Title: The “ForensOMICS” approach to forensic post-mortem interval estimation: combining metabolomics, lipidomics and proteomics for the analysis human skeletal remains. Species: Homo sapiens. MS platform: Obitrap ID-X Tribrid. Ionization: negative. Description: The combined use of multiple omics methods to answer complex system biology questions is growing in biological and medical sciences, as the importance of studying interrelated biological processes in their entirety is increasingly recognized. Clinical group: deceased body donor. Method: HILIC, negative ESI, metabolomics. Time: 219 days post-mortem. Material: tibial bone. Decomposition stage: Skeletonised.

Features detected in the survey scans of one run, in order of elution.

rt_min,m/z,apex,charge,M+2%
4.17,996.675,3.2e4,-,-
4.17,462.369,3.1e4,-,-
4.18,1089.675,4.1e4,-,-
4.18,795.687,3.0e4,-,-
4.18,516.836,2.9e4,-,-
4.19,1053.635,1.4e5,1,47
4.19,1038.678,5.5e4,-,-
4.19,990.608,3.9e4,-,-
4.19,506.333,2.9e4,-,-
4.19,731.329,2.8e4,-,-
4.19,612.427,9.6e4,1,-
4.19,1103.601,4.7e4,1,-
4.19,995.672,4.6e4,-,-
4.19,1080.653,3.9e4,1,75
4.19,1135.666,3.1e4,1,-
4.19,488.891,3.0e4,-,-
4.19,1092.653,2.8e4,-,-
4.19,523.362,2.7e4,-,-
4.20,1039.613,8.7e4,1,47
4.20,1063.663,6.5e4,1,-
4.20,1052.603,6.1e4,-,-
4.20,1169.686,5.9e4,1,-
4.20,1177.642,3.9e4,1,-
4.20,842.204,3.2e4,-,-
4.20,985.644,2.9e4,-,-
4.20,650.459,2.8e4,-,-
4.20,648.464,2.8e4,-,-
4.21,494.347,1.3e5,1,-
4.21,561.417,1.3e5,1,-
4.21,1025.584,1.3e5,1,53
4.21,1113.636,5.6e4,1,58
4.21,989.605,4.8e4,-,-
4.21,1093.656,3.5e4,-,-
4.21,557.341,2.7e4,-,-
4.22,387.095,5.1e4,-,-
4.22,1003.622,3.2e4,-,-
4.22,495.367,2.9e4,-,-
4.23,537.486,1.4e5,1,-
4.23,575.432,1.3e5,1,-
4.23,1155.956,9.0e4,-,-
4.23,1104.704,6.3e4,-,-
4.23,918.171,5.9e4,1,41
4.23,584.368,5.7e4,-,-
4.23,808.534,4.4e4,-,-
4.23,917.170,4.4e4,-,-
4.23,1124.667,4.3e4,-,-
4.24,1003.836,7.0e4,1,-
4.24,871.180,5.4e4,1,59
4.24,845.564,3.8e4,-,-
4.24,731.911,3.2e4,-,-
4.24,654.329,3.2e4,-,-
4.24,889.533,3.1e4,-,-
4.24,743.235,2.9e4,-,-
4.26,1123.663,5.6e4,-,-
4.26,1105.707,4.7e4,-,-
4.26,765.529,4.3e4,-,-
4.26,1051.603,3.3e4,-,-
4.27,1075.893,1.4e5,1,30
4.27,583.365,1.3e5,-,-
4.27,775.557,8.7e4,-,-
4.27,1068.728,5.4e4,1,-
4.27,1131.723,3.7e4,-,-
4.27,1114.734,3.6e4,-,-
4.27,867.603,3.5e4,-,-
4.27,605.443,3.1e4,-,-
4.27,534.487,3.0e4,-,-
4.28,564.342,1.6e5,1,-
4.28,849.523,1.5e5,1,-
4.28,837.464,1.1e5,1,-
4.28,750.516,9.3e4,1,19
4.28,600.464,7.8e4,1,-
4.28,773.459,7.1e4,1,-
4.28,531.437,6.8e4,-,-
4.28,985.717,6.7e4,1,-
4.28,1156.959,6.2e4,1,-
4.28,903.606,6.0e4,1,-
4.28,803.518,5.9e4,1,-
4.28,781.483,4.0e4,-,-
4.28,873.515,3.3e4,-,-
4.29,771.461,6.3e4,1,-
4.29,828.514,3.9e4,-,-
4.29,1029.851,3.9e4,1,-
4.29,1106.706,2.8e4,-,-
4.30,541.481,6.9e4,-,-
4.30,792.546,3.4e4,-,-
4.33,706.472,3.7e4,-,-
4.33,532.440,3.2e4,-,-
4.33,717.549,1.4e5,1,-
4.33,807.581,1.0e5,1,-
4.33,875.538,7.8e4,1,-
4.33,1181.971,7.7e4,1,-
4.33,1101.908,4.4e4,1,-
4.33,542.485,3.4e4,-,-
4.33,642.475,3.2e4,-,-
4.34,857.564,4.8e4,-,-
4.34,799.475,4.2e4,-,-
4.34,674.480,3.0e4,1,-
4.35,863.479,4.3e4,-,-
4.35,797.476,3.9e4,-,-
4.37,628.458,7.9e4,1,-
